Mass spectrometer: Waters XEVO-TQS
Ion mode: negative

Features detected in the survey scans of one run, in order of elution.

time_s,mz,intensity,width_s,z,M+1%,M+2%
601,253.390,1.2e6,18,-,-,-
601,240.970,9.7e5,21,-,-,-
603,135.975,2.0e6,21,-,-,-
603,324.705,1.7e6,42,-,-,-
603,575.956,1.6e6,24,-,-,-
603,180.279,1.5e6,29,-,-,-
603,115.232,9.8e5,26,-,-,-
606,398.643,2.4e6,40,-,-,-
606,479.875,2.1e6,18,-,-,-
606,338.917,2.0e6,37,-,-,-
606,576.340,1.5e6,24,-,-,-
609,399.155,2.2e6,34,-,-,-
609,421.496,1.9e6,82,-,-,-
609,632.604,1.7e6,26,-,-,-
609,267.025,1.6e6,37,-,-,-
609,140.969,1.5e6,24,-,-,-
609,135.783,1.5e6,45,-,-,-
609,114.784,1.4e6,21,-,-,-
611,324.641,1.9e6,16,-,-,-
611,267.154,1.5e6,50,-,-,-
611,180.343,1.4e6,24,-,-,-
611,140.649,1.2e6,34,-,-,-
611,168.883,1.1e6,16,-,-,-
614,267.218,2.3e6,47,-,-,-
614,283.990,1.9e6,61,-,-,-
614,266.961,1.8e6,58,-,-,-
614,77.265,1.7e6,45,-,-,-
614,199.037,1.5e6,37,-,-,-
614,140.841,1.3e6,74,-,-,-
617,266.769,2.2e6,32,-,-,-
617,264.593,2.0e6,53,-,-,-
617,253.069,1.5e6,47,-,-,-
617,695.204,1.4e6,32,-,-,-
617,421.688,1.2e6,21,-,-,-
619,576.212,2.2e6,55,-,-,-
619,179.895,2.2e6,18,-,-,-
619,576.404,2.1e6,74,-,-,-
619,425.336,1.5e6,21,-,-,-
619,631.964,1.2e6,32,-,-,-
622,632.092,2.3e6,69,-,-,-
